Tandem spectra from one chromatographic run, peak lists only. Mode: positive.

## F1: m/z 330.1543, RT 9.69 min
128.9883 13
135.1227 11
145.1422 30
186.1281 100
207.0725 46
211.1356 11
213.2125 10
244.9514 24
258.2122 15
259.2512 11
270.1746 79
270.9731 44
272.1857 69
285.1573 17
293.8848 17
311.3843 42
312.2806 74
313.2888 11

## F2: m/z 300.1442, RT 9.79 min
80.9881 8
167.0110 12
183.1781 12
215.0585 17
217.2445 5
230.1791 18
240.0526 11
241.0832 13
243.2672 9
253.1143 19
254.1721 32
258.2549 13
259.1610 6
264.0968 14
272.1342 7
282.1090 100
283.2189 65
284.8700 11

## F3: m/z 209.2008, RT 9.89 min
139.1650 26
148.9593 100
153.1873 4
167.0003 41
181.2116 7
182.0678 25
191.1100 96

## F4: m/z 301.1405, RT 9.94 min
183.0620 4
216.0085 4
240.2197 100
240.9828 22
242.0784 5
243.1699 6
245.1170 10
255.1714 9
258.2560 6
265.0761 6
284.2443 8
285.1274 10

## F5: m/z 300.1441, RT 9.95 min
80.9220 8
143.0278 7
185.9551 5
199.1925 9
200.1270 8
226.0563 8
237.2270 7
240.0101 30
240.9321 26
242.1178 14
254.1653 8
258.1415 6
259.0461 5
263.8043 5
272.1809 10
282.1585 71
283.2114 100
284.1203 46

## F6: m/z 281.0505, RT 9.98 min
105.1335 8
123.0577 6
126.1463 5
137.1817 6
150.1098 7
151.1147 13
169.2032 6
197.0402 6
205.0215 29
206.0941 42
207.0441 88
218.0836 5
221.1861 13
235.2531 7
245.2775 21
246.2481 14
263.2653 100
264.3153 11

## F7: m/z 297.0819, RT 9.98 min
111.9219 8
121.1012 8
138.9676 7
148.9831 5
169.8443 5
193.9774 5
214.9539 27
238.1910 9
279.2307 11
281.0509 100

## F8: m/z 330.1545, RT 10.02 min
138.1607 12
145.1198 24
186.1104 100
207.0700 47
245.0037 12
248.1052 20
256.2507 18
258.2559 18
268.2719 33
269.1331 17
270.1805 78
270.9388 31
271.9684 12
273.1842 16
286.9242 19
290.1038 17
312.2671 83
313.2188 26

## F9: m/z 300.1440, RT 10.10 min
81.0581 8
106.0236 7
188.1338 11
199.9922 14
215.0524 9
239.9466 18
240.9754 18
242.0912 44
245.1410 17
256.0322 9
259.0973 9
265.1406 21
272.1400 17
281.2280 8
282.3339 60
283.1805 100
284.2631 36
291.1819 26

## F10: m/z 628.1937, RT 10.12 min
207.0958 9
223.0495 51
354.9981 17
371.1108 100
371.9159 4
389.1076 4
415.3323 13
445.0305 39
543.1948 9
569.1510 4
591.8936 4
593.1589 44
610.1676 13
611.3824 53

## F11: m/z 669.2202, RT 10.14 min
392.0089 14
447.0300 15
553.3843 28
557.5036 11
582.9630 11
584.0031 74
584.8475 48
609.1335 100
611.1191 66
612.6639 13
624.9823 25
625.7482 13
627.0465 13
633.1679 32
650.4136 21
651.1431 50
660.1623 12
660.9070 13

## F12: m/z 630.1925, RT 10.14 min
209.0240 9
223.0332 58
224.1431 12
225.1207 39
299.1773 9
357.1043 13
371.0269 42
372.0417 28
373.0251 100
390.9650 8
444.9331 19
446.0912 9
447.1428 69
544.9597 33
595.0871 78
611.2196 21
612.3530 25
613.2673 32

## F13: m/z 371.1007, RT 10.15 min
149.0449 11
266.9991 85
268.9783 4
281.0513 14
285.0096 100
299.0617 7
339.0388 5
355.0701 100

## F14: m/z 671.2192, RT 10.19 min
357.1218 40
370.9016 19
449.0998 100
463.5600 14
471.6959 39
515.4935 11
538.9090 42
541.0374 13
557.1111 26
573.3707 33
586.8746 31
607.0322 28
608.1390 15
611.0748 98
612.8007 75
635.1104 37
653.2363 82
654.4020 71

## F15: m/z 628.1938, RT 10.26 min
207.0411 5
223.1245 34
297.2120 6
355.0512 20
371.0353 100
388.8829 4
444.1529 6
445.0366 25
593.1136 32
610.1154 6
610.9967 12

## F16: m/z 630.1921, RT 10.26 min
207.1114 18
223.0776 23
224.1256 33
225.1272 30
243.2693 15
355.1774 13
356.0980 8
357.1005 28
371.1977 62
372.2426 46
373.1693 100
391.3846 10
445.0887 19
446.1962 23
447.1584 64
579.2921 8
595.1465 86
613.1116 48

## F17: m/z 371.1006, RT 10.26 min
149.0446 7
266.9987 87
281.0511 13
285.0093 100
299.0616 5
339.0385 4
355.0697 94

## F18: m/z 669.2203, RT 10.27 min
365.0997 22
366.8444 31
373.0388 36
447.0995 95
448.3566 58
487.0802 37
512.9084 28
517.3300 22
553.4089 78
578.5038 31
585.2935 22
595.1199 19
595.9782 36
609.2827 76
633.3359 22
651.3355 100
653.0045 27
660.0770 30

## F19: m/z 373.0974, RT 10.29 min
149.0457 4
266.9973 18
267.9977 7
268.9961 63
281.0515 4
283.0471 10
285.0093 18
286.0097 14
287.0064 74
357.0674 100

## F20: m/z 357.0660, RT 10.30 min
266.9895 42
267.9903 59
268.9647 100
269.9857 8
284.9970 9
286.0236 11
287.0275 24
341.0775 7
357.0713 34

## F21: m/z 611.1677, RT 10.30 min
282.0638 8
355.1207 75
356.0354 100
372.0688 4
490.0914 8
526.1779 13
526.9671 8
542.6866 4
551.2645 8
553.0706 8
578.2615 13
593.7108 7
594.5873 12

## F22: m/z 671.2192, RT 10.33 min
373.0251 13
375.0135 26
400.9738 5
449.1795 100
501.0079 13
522.9462 6
524.4119 9
541.0615 5
543.9952 11
556.9745 9
588.8333 26
611.1719 25
613.2672 7
623.1814 7
633.2582 10
649.3550 18
652.6987 10
653.6982 30

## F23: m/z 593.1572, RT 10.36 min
355.0685 100
371.0667 13
576.9958 13
585.0605 24

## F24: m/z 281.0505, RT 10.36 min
149.1234 22
150.0354 11
151.1360 26
205.1450 22
206.1270 68
207.1319 100
211.2580 18
217.0438 9
219.9853 12
220.9654 14
223.0384 33
237.0067 9
239.1052 9
245.2907 25
263.2760 78
264.2459 42
267.1023 12
269.1219 14

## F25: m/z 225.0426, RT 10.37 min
207.0325 6
209.0287 100
211.0081 15

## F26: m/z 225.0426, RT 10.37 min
207.0775 8
208.9901 100
211.0000 15

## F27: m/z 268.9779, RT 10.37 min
179.1750 1
252.9642 3
254.9544 2
268.9819 100

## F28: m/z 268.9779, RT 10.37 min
125.0869 4
135.1094 8
183.1542 6
209.0324 40
211.1844 8
223.2770 5
233.2240 29
251.1348 100
251.9684 10

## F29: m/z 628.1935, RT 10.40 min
223.0701 60
297.1566 4
355.1357 19
370.1317 8
371.1256 100
389.1024 6
445.0515 48
542.7181 4
577.0286 8
593.2241 52
609.1121 6
610.2820 8
611.2539 18

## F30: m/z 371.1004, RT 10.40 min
149.0444 7
266.9988 94
268.9779 5
281.0515 13
285.0094 100
299.0612 7
339.0398 4
355.0698 98

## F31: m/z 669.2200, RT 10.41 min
233.1538 44
280.9890 13
297.1753 23
430.3729 18
452.3415 41
553.4236 14
570.9971 17
584.0502 100
586.9127 30
594.9985 26
609.3788 54
611.1166 36
616.2864 13
622.6601 49
627.3517 19
631.6134 40
640.6165 31
653.1887 30

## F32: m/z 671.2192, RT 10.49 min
283.2501 16
331.0673 12
415.2488 20
425.4137 14
467.2741 12
548.2842 11
553.3783 18
554.8215 12
585.9171 44
586.9009 57
610.2228 13
611.2135 70
613.1656 100
627.8906 16
635.1115 35
646.7845 23
653.3674 77
654.2586 37

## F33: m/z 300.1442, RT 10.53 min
80.9290 13
142.9862 9
166.0003 8
168.1219 21
214.8886 28
226.1882 11
228.0602 11
240.1987 38
241.0653 26
242.9295 7
257.3105 11
258.0467 18
258.9713 12
271.3217 11
272.3227 10
279.2339 13
282.1951 73
283.1826 100

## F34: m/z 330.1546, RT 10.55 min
145.0597 11
185.9878 67
187.1281 12
197.8499 13
207.1153 61
213.1425 15
238.1725 18
244.9195 14
258.0587 22
268.1707 56
270.1483 93
270.8949 29
272.0142 29
274.0955 15
293.8858 12
298.1003 10
312.0933 100
313.1105 42

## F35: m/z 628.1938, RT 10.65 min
355.2617 13
371.1420 12
383.3712 9
415.2515 26
439.3677 9
496.3465 7
542.9792 52
543.8600 21
554.1696 13
565.3254 14
568.1953 27
569.2551 8
570.1136 18
571.7962 8
592.2004 16
610.4160 69
611.5228 100
619.8821 12

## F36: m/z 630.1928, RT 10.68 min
377.2333 19
456.2725 8
458.3043 11
487.1480 8
528.3497 10
544.9666 100
545.9299 15
548.0943 8
548.7401 15
570.0439 27
572.2939 38
573.0824 16
584.5750 12
594.1929 13
608.2093 8
611.3675 12
612.4050 46
613.5752 49

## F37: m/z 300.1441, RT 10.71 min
121.0424 4
124.9936 5
143.0656 5
171.1553 10
184.2246 6
207.2461 21
215.1195 10
240.0927 19
241.1566 11
242.1653 8
243.1940 5
245.0530 7
255.9267 5
258.1694 15
264.0403 16
265.0122 7
282.1122 100
283.2750 78

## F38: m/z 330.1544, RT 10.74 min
146.1614 11
186.0589 81
186.9694 10
190.0978 11
207.2578 33
213.1113 19
238.2660 15
244.9787 16
268.3366 51
269.3064 50
270.2133 83
271.1153 20
272.0360 34
273.0122 19
274.1972 14
294.1023 15
312.2039 100
313.2249 42

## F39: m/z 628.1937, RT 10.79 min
90.0701 34
102.1219 32
113.9428 39
119.9066 42
133.0861 100
140.1246 44
143.9532 38
171.9407 38
172.1307 48
190.0314 43
286.7333 36
335.2354 34
349.8138 33
445.2747 38
593.3064 38

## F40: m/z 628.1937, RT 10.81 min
371.1345 13
383.3141 14
415.2529 16
470.4796 8
512.5113 7
542.9893 62
543.9776 8
546.2942 9
565.2024 11
568.2100 23
569.2276 9
570.3408 23
571.1660 8
593.0116 8
601.9758 9
609.7568 15
610.4759 42
611.3712 100

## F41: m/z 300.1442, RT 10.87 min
115.1323 8
149.1602 7
168.1868 11
209.9373 10
211.0012 13
223.1693 7
232.2610 7
239.8929 20
241.1315 20
242.2400 8
245.0696 10
254.7280 11
256.2221 17
258.0097 6
260.0089 7
264.0883 12
282.2262 46
283.1719 100

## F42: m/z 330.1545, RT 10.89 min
130.1528 20
145.0946 36
186.1280 90
207.1458 25
211.0732 33
238.1449 42
245.0887 19
247.9346 18
258.1050 32
270.1285 97
270.9107 33
272.0670 85
272.9337 37
274.1519 24
285.9685 17
295.2229 26
312.2694 100
313.2305 52

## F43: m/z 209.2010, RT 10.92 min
139.1374 21
149.0017 93
153.1874 5
163.1403 6
166.9905 64
182.1656 23
191.0226 100

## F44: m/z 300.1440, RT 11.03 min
100.0329 9
109.1221 9
137.1637 21
149.1140 8
169.1404 13
199.1767 19
214.9628 31
219.0951 11
226.0148 8
236.9631 9
239.9727 41
240.9969 33
242.1068 22
256.1761 18
268.2916 16
272.2931 18
282.2501 100
283.2023 69

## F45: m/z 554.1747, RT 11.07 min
281.0656 5
371.1861 7
469.0581 21
469.9209 6
473.1596 6
494.0845 8
495.1853 6
496.2278 9
502.4453 8
503.0920 100
505.1161 7
518.0354 5
535.5197 5
536.3225 4
537.3073 33

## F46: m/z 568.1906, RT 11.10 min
147.0648 6
149.0448 16
221.0826 5
223.0632 31
225.0396 5
237.0792 73
266.9979 10
281.0503 59
285.0094 13
290.0971 4
299.0617 30
326.9675 7
341.0165 13
355.0697 100
359.0281 5
365.2480 5
371.0997 5
415.0345 13

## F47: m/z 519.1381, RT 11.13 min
147.0655 24
149.0448 42
221.0843 15
223.0643 5
281.0510 100
299.0616 48
326.9661 18
341.0178 12
344.9767 17
359.0283 7
415.0364 18

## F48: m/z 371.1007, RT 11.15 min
149.0448 6
266.9988 86
268.9777 5
281.0508 13
285.0094 100
299.0619 6
355.0699 93

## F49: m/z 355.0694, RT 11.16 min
266.9577 100
268.9554 7
284.9710 27
339.0547 6

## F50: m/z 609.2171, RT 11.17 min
387.0729 16
463.3676 18
503.4681 18
523.4460 26
524.3710 40
525.0682 23
527.3114 20
548.3827 18
549.2095 43
549.8420 17
551.1060 100
566.9048 28
573.1295 24
591.0519 81
591.7592 40
592.5434 38
600.8388 24
602.9269 25

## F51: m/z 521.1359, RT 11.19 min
281.0372 20
281.9809 10
282.9990 24
298.9887 6
301.0963 8
504.2509 8
505.0460 100

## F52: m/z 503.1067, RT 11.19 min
147.0656 39
149.0447 79
167.0553 6
221.0842 25
239.0948 5
281.0509 100
299.0616 46
326.9657 35
341.0175 24
344.9763 27
359.0283 11
415.0365 46

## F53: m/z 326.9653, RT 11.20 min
137.0234 1
215.0703 2
311.9402 1
326.9652 100

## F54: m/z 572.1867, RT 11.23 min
372.9684 16
374.1330 8
375.0701 18
522.3248 10
523.1162 100

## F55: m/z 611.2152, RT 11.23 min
312.0163 43
327.3509 21
355.1211 21
356.0092 86
372.0990 26
445.2974 19
469.0518 49
493.1882 17
525.6948 28
527.0078 47
532.7038 23
550.9309 31
553.2050 71
555.3394 81
567.4849 15
578.2792 23
593.5756 68
594.4691 100

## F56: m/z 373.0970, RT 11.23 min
149.0446 6
266.9986 23
267.9991 14
268.9962 88
283.0483 14
285.0093 23
286.0097 12
287.0067 100
301.0589 4
341.0344 6
357.0676 86

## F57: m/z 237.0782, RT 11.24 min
83.0816 18
103.0615 7
104.1388 79
105.0280 36
121.1334 10
135.1576 24
137.1213 13
138.1092 8
144.0947 6
161.1272 17
171.0600 11
172.1566 11
179.1128 12
201.1718 14
209.1397 7
218.2629 6
219.2340 100
223.1326 9

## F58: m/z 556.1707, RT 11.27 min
207.0323 19
223.0635 100
225.0436 28
266.9987 11
281.0509 94
285.0095 14
297.0815 8
299.0604 42
355.0698 76
371.1021 5

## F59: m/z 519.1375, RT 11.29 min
108.1021 4
147.0654 24
149.0447 38
221.0853 12
281.0509 100
299.0615 45
326.9659 24
341.0193 13
344.9743 19
359.0254 5
415.0374 19

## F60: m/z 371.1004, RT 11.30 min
149.0446 6
266.9988 83
268.9783 4
281.0507 13
285.0094 100
299.0620 4
339.0396 4
355.0699 93

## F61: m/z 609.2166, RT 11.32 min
323.3831 23
324.3161 32
414.3125 13
489.5933 14
507.2646 17
511.3915 15
517.2630 23
524.3035 100
525.2101 36
527.3593 21
533.2751 22
549.1305 33
551.2869 71
560.1743 15
573.0183 16
591.5276 67
592.4519 43
600.0318 24

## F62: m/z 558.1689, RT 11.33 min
207.0303 18
209.0283 13
223.0635 100
224.0638 21
225.0590 64
226.0432 10
227.0400 19
267.0014 14
281.0505 65
282.0512 28
283.0481 66
287.0059 12
299.0591 30
300.0599 16
301.0588 33
355.0714 26
356.0704 20
357.0668 83

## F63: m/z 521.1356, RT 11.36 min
281.1111 21
282.1404 7
282.9957 27
299.0504 6
301.1155 7
461.1772 8
463.3303 5
504.0217 12
505.0929 100

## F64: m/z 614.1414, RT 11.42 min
415.2650 12
528.9750 10
554.3348 5
556.2698 6
577.9531 7
579.0287 100
596.3469 16
597.1911 80

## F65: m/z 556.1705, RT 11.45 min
133.0862 22
177.1120 6
207.0325 16
223.0635 100
225.0438 25
266.9986 15
281.0510 92
285.0090 8
297.0825 9
299.0604 42
333.1460 5
346.2516 5
355.0697 73
481.2138 28
482.2200 9
510.3394 10
538.3740 15
553.1642 4

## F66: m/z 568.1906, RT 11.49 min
371.0862 32
482.8364 16
483.8781 6
487.2774 12
508.0733 11
509.1587 7
510.2139 11
511.1150 6
518.9961 100
549.4650 6
550.3900 17
551.3004 32
559.8657 8

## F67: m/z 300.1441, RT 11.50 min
168.0657 6
171.0748 8
173.9039 6
189.0620 16
208.0930 9
214.9305 21
237.1224 6
239.9467 17
241.0287 19
243.0958 9
245.1128 44
256.1964 19
257.2278 8
258.1023 11
265.2160 16
270.1608 8
282.1485 85
283.1750 100

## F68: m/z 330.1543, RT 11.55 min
99.1274 8
145.1371 14
186.0423 50
187.1468 18
207.1817 31
231.9766 8
253.1694 10
254.0879 10
256.2913 9
258.0525 11
268.2751 33
270.1644 100
271.0741 12
272.1580 22
293.9639 14
295.0095 10
312.2358 46
313.2415 33

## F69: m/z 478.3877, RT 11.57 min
212.9669 32
360.8257 17
388.6968 23
392.8867 54
393.9919 39
405.2651 100
418.0081 31
419.0669 62
420.0469 40
421.1086 68
436.8663 26
442.2988 32
443.2234 42
446.2554 16
459.4476 18
460.2561 88
461.2676 100
478.3899 85

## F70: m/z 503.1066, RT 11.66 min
147.0655 50
149.0447 86
167.0554 6
221.0843 29
281.0508 100
299.0615 44
326.9656 43
341.0175 27
344.9761 37
359.0286 13
415.0365 56

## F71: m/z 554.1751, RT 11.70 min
90.1251 9
128.9540 10
156.1552 8
160.0276 20
196.0051 33
225.9563 10
255.2334 24
323.2260 21
335.2754 10
426.2891 14
444.2984 100
495.2288 33

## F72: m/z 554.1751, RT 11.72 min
468.9476 14
470.0196 7
479.5620 6
480.2357 7
481.1700 30
491.2148 10
493.3744 6
494.2911 8
495.2151 38
496.1403 11
496.9366 6
509.4495 5
516.2777 12
518.2810 100
519.0726 5
535.7339 6
536.3909 9
537.4196 28

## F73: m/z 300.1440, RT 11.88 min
154.1571 10
191.0044 9
199.0044 14
207.2084 22
240.0966 26
241.0893 36
242.2226 36
243.0065 18
244.1042 31
245.1020 13
254.0777 17
255.2135 9
256.0204 12
268.1442 23
269.9734 9
282.2663 72
283.2058 100
284.0507 25

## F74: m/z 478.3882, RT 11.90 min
213.0439 15
297.0890 12
341.3638 8
357.1355 7
371.0603 100
392.7450 7
393.9790 10
405.2846 58
418.1304 8
419.1744 24
420.0953 9
420.9961 18
434.9993 7
437.1844 6
442.1140 13
443.0779 5
460.2063 28
461.2746 51

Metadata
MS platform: LTQ Velos ETD
Method: lipidomics LC-MS/MS positive mode
Run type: blank
Study: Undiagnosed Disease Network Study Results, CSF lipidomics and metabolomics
